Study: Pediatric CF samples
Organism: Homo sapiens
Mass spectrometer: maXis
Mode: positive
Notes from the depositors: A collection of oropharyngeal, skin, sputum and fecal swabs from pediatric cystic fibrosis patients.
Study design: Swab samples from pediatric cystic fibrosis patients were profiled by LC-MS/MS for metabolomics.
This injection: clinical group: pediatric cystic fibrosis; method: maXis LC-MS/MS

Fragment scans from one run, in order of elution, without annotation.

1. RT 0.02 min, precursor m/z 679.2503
strong (>30%): 365.133 337.101
medium (5-30%): 366.137 338.104
weak (<5%): 163.071

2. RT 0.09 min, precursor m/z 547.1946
strong (>30%): 337.102
medium (5-30%): 233.076 338.108
weak (<5%): 339.113

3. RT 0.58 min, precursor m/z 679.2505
strong (>30%): 365.133 337.103
medium (5-30%): 366.138 338.108
weak (<5%): 367.140

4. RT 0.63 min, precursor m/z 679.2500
strong (>30%): 365.135 337.102
medium (5-30%): 366.139 338.106

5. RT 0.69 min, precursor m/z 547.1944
strong (>30%): 337.104
medium (5-30%): 338.107 233.078 339.114
weak (<5%): 365.123

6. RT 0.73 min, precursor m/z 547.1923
strong (>30%): 337.102
medium (5-30%): 338.103 233.075
weak (<5%): 234.081

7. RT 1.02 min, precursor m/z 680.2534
strong (>30%): 365.134 337.102
medium (5-30%): 366.139 338.107
weak (<5%): 367.135

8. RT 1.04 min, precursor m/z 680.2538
strong (>30%): 365.134 337.102
medium (5-30%): 366.138 338.107
weak (<5%): 367.136

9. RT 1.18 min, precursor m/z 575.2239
strong (>30%): 365.133 337.104
medium (5-30%): 261.104 338.108 366.141 409.491 142.937 262.105 339.206 149.057 475.135 312.116
weak (<5%): 256.969 339.109 285.073 465.160 461.992 341.040 207.094 385.961 481.000 374.057

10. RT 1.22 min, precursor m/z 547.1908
strong (>30%): 337.103
medium (5-30%): 338.110 233.076 339.108
weak (<5%): 207.050 301.193 136.073 397.024 310.947 143.078 206.037 341.245 267.808

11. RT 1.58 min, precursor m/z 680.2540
strong (>30%): 365.134 337.103
medium (5-30%): 366.138 367.137 338.107

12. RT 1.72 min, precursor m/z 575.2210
strong (>30%): 337.100 365.135
medium (5-30%): 261.108 366.137 233.069 338.106 261.144 310.786 317.123 254.122 459.182 382.865 262.114 399.947 163.079 329.203 343.173 245.064 372.231 481.002 340.263 399.843

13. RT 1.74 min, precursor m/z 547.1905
strong (>30%): 337.101
medium (5-30%): 338.109 233.076
weak (<5%): 234.077 405.036 301.210

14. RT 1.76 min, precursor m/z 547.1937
strong (>30%): 337.104
medium (5-30%): 233.074 338.101

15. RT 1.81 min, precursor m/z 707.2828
strong (>30%): 365.134 366.136
medium (5-30%): 426.966 336.855 325.059 560.903 434.821 569.872 338.103 337.100 506.162 475.832 419.105 608.885 296.861 496.773 290.704 629.925 365.222 477.005
weak (<5%): 457.498 549.035

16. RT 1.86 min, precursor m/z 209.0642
strong (>30%): 105.029
medium (5-30%): 149.056 199.044 106.031 145.080 145.011 200.052 150.064 197.995 164.980 101.019 172.935 134.037 156.009 115.999

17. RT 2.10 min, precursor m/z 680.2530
strong (>30%): 365.134 337.103
medium (5-30%): 366.137 338.107
weak (<5%): 367.138

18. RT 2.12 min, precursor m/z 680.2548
strong (>30%): 365.134 337.102
medium (5-30%): 366.137 338.107
weak (<5%): 367.140

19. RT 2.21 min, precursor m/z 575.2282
strong (>30%): 365.134 337.101
medium (5-30%): 261.106 338.106 243.095 365.071 366.143 274.908 370.815 233.070 462.154 404.475 407.054 366.380 351.980 183.091 367.139 414.261 557.961 379.876 539.147 382.963

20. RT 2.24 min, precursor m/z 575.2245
strong (>30%): 337.104 365.132
medium (5-30%): 366.141 338.103 261.106 233.059 261.147 338.135 262.127 540.511 293.882 559.424 443.101 374.946 357.241 355.024 336.954 361.204 281.007 337.021 454.943 365.939

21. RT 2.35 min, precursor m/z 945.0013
strong (>30%): 944.998 337.100
medium (5-30%): 365.131 584.701 398.794 536.946 674.779 881.576 652.904 697.996 768.797 708.316 705.851 686.667 674.727 690.086

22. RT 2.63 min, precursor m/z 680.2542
strong (>30%): 365.134 337.104
medium (5-30%): 366.137 338.107

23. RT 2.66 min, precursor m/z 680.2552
strong (>30%): 365.133 337.103
medium (5-30%): 366.137 338.107

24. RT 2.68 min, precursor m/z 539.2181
strong (>30%): 337.105
medium (5-30%): 338.104 225.104 498.490 289.102 487.143 407.013 424.477 439.145 215.018 481.339 476.177 284.865 332.150 386.998
weak (<5%): 354.077 480.491 358.958 149.060 226.105 519.008 365.033

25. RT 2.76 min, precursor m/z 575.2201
strong (>30%): 365.134 337.104
medium (5-30%): 261.110 366.136 338.109 573.198 366.894
weak (<5%): 557.540 424.394 537.817 365.989 367.169 262.113 511.939 365.025 263.110 531.231 158.914 333.244 349.042 367.143 368.018

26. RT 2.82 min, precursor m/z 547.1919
strong (>30%): 337.103
medium (5-30%): 338.105 233.076
weak (<5%): 225.004 458.464 266.057 234.074

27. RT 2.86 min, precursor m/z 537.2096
strong (>30%): 337.103
medium (5-30%): 338.103 225.110 223.091
weak (<5%): 238.985 420.155 164.920 162.998 324.116

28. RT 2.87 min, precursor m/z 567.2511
strong (>30%): 365.135 251.124
medium (5-30%): 337.101 366.134 252.130 256.117 345.048 399.078 253.098 285.062 338.109 235.080 244.019 356.097 360.050 283.011 383.125 139.068 293.030 403.100 367.129 227.953

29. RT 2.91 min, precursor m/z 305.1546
strong (>30%): 305.155
medium (5-30%): 125.055 303.181 179.025 160.987 202.030 151.061 259.114 122.032 189.018 200.042 212.950 137.061 179.001 211.046 230.929 105.030 250.027 215.009 106.035 195.078 229.094

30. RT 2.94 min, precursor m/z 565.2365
strong (>30%): 251.121 337.103 365.137
medium (5-30%): 366.136 252.128 164.915 251.083 189.004 253.106 480.469 347.038 469.063 405.027 251.163 378.186 249.111 319.040 386.091 119.083 367.150 265.034 407.056

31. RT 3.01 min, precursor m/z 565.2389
strong (>30%): 251.123
medium (5-30%): 337.103 252.125 365.134 366.138
weak (<5%): 197.045 403.092 397.674 175.096 517.119 337.317 253.130

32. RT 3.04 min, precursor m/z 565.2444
strong (>30%): 251.123
medium (5-30%): 365.130 337.104 252.126 338.101
weak (<5%): 179.063 236.100 281.970 179.027 253.135 288.124 543.953 237.108 403.125 199.077 313.056 296.054 310.193 504.174 388.136 511.040 247.038

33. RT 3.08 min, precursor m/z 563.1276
strong (>30%): 251.122
medium (5-30%): 337.102 365.138 318.017 366.140 517.119 252.127 115.037
weak (<5%): 137.055 276.035 338.112 244.028 241.036 299.132 350.104 249.108 371.072 229.074 209.056 253.079 147.116 336.214

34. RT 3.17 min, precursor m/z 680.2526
strong (>30%): 365.133 337.102
medium (5-30%): 366.137 338.102
weak (<5%): 367.140

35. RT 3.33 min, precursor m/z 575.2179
strong (>30%): 337.104 365.133 261.107 366.137 338.103
medium (5-30%): 233.078 367.150 147.111 265.135 233.110 335.120 423.074 245.065 262.105 263.080 250.041 207.092 352.885 299.156 315.098 310.957 181.033

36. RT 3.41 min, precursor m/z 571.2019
strong (>30%): 569.312 181.047
medium (5-30%): 337.103 249.111 182.048 365.132 219.099 338.106 261.110 569.192 243.106 119.937 311.063 389.108 255.110 280.133 153.055 141.120 243.055 387.173 263.092
weak (<5%): 195.094

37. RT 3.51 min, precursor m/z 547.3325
strong (>30%): 337.103
medium (5-30%): 338.106 233.075 339.105
weak (<5%): 133.083 249.109 285.066 378.126 401.150 236.098

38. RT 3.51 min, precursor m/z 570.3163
strong (>30%): 249.109 570.313
medium (5-30%): 150.056 231.099 135.073 365.124 480.969 149.056 361.986 181.048 381.664 219.101 354.134 207.099 201.075 357.109 177.092 439.162 250.110 325.099 567.309 255.119

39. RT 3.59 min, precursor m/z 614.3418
strong (>30%): 614.344 365.132
medium (5-30%): 249.106 181.043 337.101 123.039 325.197 267.152 167.070 268.144 369.228 403.069 153.082 409.152 253.145 315.117 127.042 515.197 529.069 266.084 306.979 452.114

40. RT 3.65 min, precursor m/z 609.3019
strong (>30%): 267.155
medium (5-30%): 365.132 268.160 337.103 293.134
weak (<5%): 160.038 295.150 367.139

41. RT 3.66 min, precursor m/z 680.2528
strong (>30%): 365.134 337.103
medium (5-30%): 366.138 338.106

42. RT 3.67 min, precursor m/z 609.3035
strong (>30%): 267.155 365.136 337.102
medium (5-30%): 293.132 268.156 295.147 366.141 295.110 375.118
weak (<5%): 367.200 338.121 120.079 109.054 165.129 181.046 179.056 287.086 145.051 370.097 367.160 307.129 365.183

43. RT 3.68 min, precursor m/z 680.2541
strong (>30%): 365.134 337.102
medium (5-30%): 366.137 338.109
weak (<5%): 181.048

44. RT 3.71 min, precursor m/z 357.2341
strong (>30%): 163.073 105.031
medium (5-30%): 355.277 167.043 215.022 252.115 311.163 151.036 199.111 149.019 181.048 134.085 191.099 133.081 131.084 216.025 355.165 104.994 315.150 337.238 130.122 249.074

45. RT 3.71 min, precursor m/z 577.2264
strong (>30%): 337.104 365.133 265.140 261.106
medium (5-30%): 338.109 577.220 262.115 263.120 267.156 181.043 264.121 260.150 387.312 366.142 101.051 137.055 207.139
weak (<5%): 448.132 387.112 169.046 265.105 424.114

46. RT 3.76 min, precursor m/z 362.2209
strong (>30%): 163.072 105.029
medium (5-30%): 164.075 106.032 109.061
weak (<5%): 89.056 165.077 259.078 227.052 181.048 255.055 136.047 307.185 319.109 235.077

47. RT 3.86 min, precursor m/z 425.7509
strong (>30%): 89.056 133.081 261.128 177.104 180.986 167.068 283.174
medium (5-30%): 179.001 306.151 149.057 161.063 102.061 248.091 144.071 222.141 313.236 423.253 227.100 321.822 168.102 307.099 342.154

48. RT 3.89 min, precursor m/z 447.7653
strong (>30%): 133.080 177.110 102.064 407.063
medium (5-30%): 144.070 222.143 239.150 277.054 388.004 179.130 445.249 218.137 406.443 270.135 279.105 383.989 254.143 151.069 190.097 289.112 137.056 218.103

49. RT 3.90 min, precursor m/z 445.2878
strong (>30%): 133.082 233.075 263.079 177.111
medium (5-30%): 134.087 221.135 283.169 443.136 443.181 261.105 443.241 89.055 133.034 181.046 407.062 303.139 144.078 195.128 432.249 167.101 139.073 402.273

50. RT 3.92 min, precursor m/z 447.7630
strong (>30%): 133.083 177.106 268.094 283.175 261.103 199.126 177.086 131.066 166.086 262.125 263.074 281.091 445.230 245.069 415.173 402.189 330.153 175.148 229.093 264.111 187.027 107.080

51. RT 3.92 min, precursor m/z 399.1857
strong (>30%): 229.089 247.100 211.086
medium (5-30%): 248.101 399.181 193.067 230.091 249.097 381.178 231.092 382.177 212.089 232.093 227.054 203.111 191.075
weak (<5%): 173.061 155.050 203.078 105.032 185.097 192.072

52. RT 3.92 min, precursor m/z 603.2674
strong (>30%): 415.162 263.078 245.068
medium (5-30%): 416.165 227.057 264.080 337.105 281.086 433.172 365.136
weak (<5%): 246.070

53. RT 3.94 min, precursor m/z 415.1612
strong (>30%): 245.068 263.078 227.054
medium (5-30%): 209.044 281.082 246.072 229.083 228.062 296.195 189.038 199.120 173.101 267.098 264.083
weak (<5%): 163.065 218.084 217.100 265.086 231.062 156.137 295.212 151.041

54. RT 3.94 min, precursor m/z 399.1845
strong (>30%): 247.098 229.088 211.081
medium (5-30%): 245.070 193.066 230.090 263.076 121.024 215.090 98.970 249.099 203.071 84.956 255.009 176.055 265.044 149.056 187.041 194.151 137.056 209.043 191.076

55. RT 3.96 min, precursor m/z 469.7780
strong (>30%): 133.082 89.055 177.108
medium (5-30%): 144.072 164.105 261.106 447.236 334.080 87.041 80.049 283.177 221.136 263.119 334.107 371.073 168.110 221.111 330.056 159.095 285.093 209.113 235.010

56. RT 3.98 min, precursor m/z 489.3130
strong (>30%): 177.109 133.081 283.174
medium (5-30%): 275.084 481.258 487.259 470.983 233.079 487.775 419.223 261.105 155.096 177.084 89.057 189.103 207.148 193.101 418.080 287.042 487.171 472.242 161.059

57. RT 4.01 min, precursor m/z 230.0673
strong (>30%): 105.029 149.057 215.021
medium (5-30%): 197.008 150.060 179.000 160.988 106.032 216.026
weak (<5%): 202.011 100.987

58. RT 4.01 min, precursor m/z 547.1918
strong (>30%): 337.103
medium (5-30%): 338.106 233.075
weak (<5%): 181.046

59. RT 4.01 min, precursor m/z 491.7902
strong (>30%): 279.069 285.061 233.073 303.028 181.047 281.134 280.070 388.106
medium (5-30%): 267.051 281.070 283.148 133.082 279.121 285.017 215.021 280.157 234.078 459.128 133.061 251.060 177.109 185.078

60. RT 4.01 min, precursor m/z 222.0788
strong (>30%): 199.043 105.029 181.030
medium (5-30%): 201.042 163.019 149.056 200.042 147.046 207.046 165.058 182.034 121.028 164.023
weak (<5%): 209.047 183.025 178.999 145.007 175.018
